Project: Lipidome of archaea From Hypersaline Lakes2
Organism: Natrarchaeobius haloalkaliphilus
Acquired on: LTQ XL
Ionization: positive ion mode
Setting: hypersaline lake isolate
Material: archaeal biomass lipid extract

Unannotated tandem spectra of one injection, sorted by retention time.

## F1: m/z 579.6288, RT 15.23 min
ions = {
    177.2021: 28,
    221.2408: 17,
    265.2416: 9,
    297.3085: 9,
    309.2052: 11,
    327.2603: 100,
    328.3293: 12,
    339.3333: 8,
    341.2681: 23,
    383.3170: 10,
    385.2812: 49,
    386.4506: 11,
    491.5474: 16,
    535.3773: 14
}

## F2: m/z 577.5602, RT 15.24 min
ions = {
    133.1745: 36,
    177.1576: 23,
    221.1573: 17,
    265.1887: 9,
    283.3499: 9,
    295.3552: 7,
    309.2578: 12,
    327.2263: 100,
    328.3129: 13,
    339.3450: 22,
    383.2349: 37,
    384.3905: 8,
    489.4009: 15,
    533.4559: 13
}

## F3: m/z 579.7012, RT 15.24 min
ions = {
    133.0742: 39,
    177.1409: 26,
    221.2586: 20,
    265.2122: 11,
    297.3575: 9,
    309.2766: 10,
    327.3082: 100,
    328.3446: 14,
    339.3270: 10,
    341.3743: 22,
    383.3247: 14,
    385.3563: 38,
    491.5370: 15,
    535.5071: 12
}

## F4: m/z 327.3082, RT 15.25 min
ions = {
    87.1095: 1,
    89.1039: 19,
    133.1629: 100,
    178.1712: 2,
    221.1739: 23,
    222.2780: 4,
    223.1492: 3,
    239.2594: 16,
    265.2975: 5,
    283.2358: 10,
    284.2952: 3,
    309.2815: 10,
    310.3709: 2
}

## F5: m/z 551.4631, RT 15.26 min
ions = {
    133.1335: 42,
    177.0978: 30,
    221.0847: 22,
    265.1560: 11,
    269.1904: 10,
    283.3347: 10,
    309.2360: 13,
    313.2917: 43,
    327.2661: 100,
    328.2620: 16,
    357.2718: 72,
    358.4062: 12,
    463.4628: 27,
    507.4676: 17
}

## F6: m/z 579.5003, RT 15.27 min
ions = {
    133.0473: 38,
    177.2001: 28,
    221.2057: 20,
    265.1885: 12,
    309.2209: 11,
    327.2997: 100,
    328.2336: 16,
    339.3068: 13,
    341.3826: 22,
    383.3812: 18,
    385.3291: 38,
    489.5233: 9,
    491.4596: 12,
    535.5184: 10
}

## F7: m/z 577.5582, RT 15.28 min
ions = {
    133.1539: 35,
    177.2102: 22,
    221.2004: 16,
    239.2374: 5,
    265.2411: 8,
    283.3095: 6,
    309.1572: 11,
    327.3058: 100,
    328.3572: 11,
    339.2726: 24,
    383.2768: 35,
    384.3204: 7,
    489.5750: 16,
    533.5229: 10
}

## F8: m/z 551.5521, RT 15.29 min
ions = {
    133.0595: 43,
    177.1103: 30,
    221.1735: 19,
    265.2802: 10,
    283.3217: 7,
    309.2764: 13,
    313.3712: 40,
    314.3478: 8,
    327.3863: 100,
    328.3246: 14,
    357.2660: 67,
    358.3648: 20,
    463.4063: 23,
    507.5431: 17
}

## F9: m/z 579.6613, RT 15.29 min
ions = {
    133.1133: 34,
    177.1049: 24,
    221.1059: 17,
    265.2967: 10,
    309.3445: 13,
    327.2354: 100,
    328.3780: 14,
    339.3295: 14,
    341.3380: 17,
    383.3204: 22,
    384.4628: 8,
    385.3533: 29,
    491.5667: 13,
    535.5609: 9
}

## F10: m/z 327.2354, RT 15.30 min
ions = {
    87.0322: 4,
    117.1208: 2,
    148.9379: 1,
    151.1810: 2,
    175.1869: 3,
    177.2001: 100,
    195.1961: 7,
    221.2159: 77,
    222.2365: 7,
    223.0469: 4,
    239.1503: 53,
    240.2401: 2,
    265.0534: 5,
    309.1903: 33
}

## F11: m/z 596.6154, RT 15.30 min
ions = {
    221.1890: 2,
    265.2381: 1,
    327.3456: 6,
    383.2289: 2,
    385.3989: 2,
    577.5583: 95,
    578.4993: 35,
    579.4804: 100,
    580.5127: 35
}

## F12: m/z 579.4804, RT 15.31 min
ions = {
    133.1059: 36,
    177.2064: 29,
    221.1681: 18,
    265.2166: 11,
    309.3273: 11,
    327.2403: 100,
    328.2062: 13,
    339.2960: 15,
    341.3231: 14,
    383.3310: 18,
    385.3212: 24,
    386.2278: 7,
    489.4035: 9,
    491.4586: 14
}
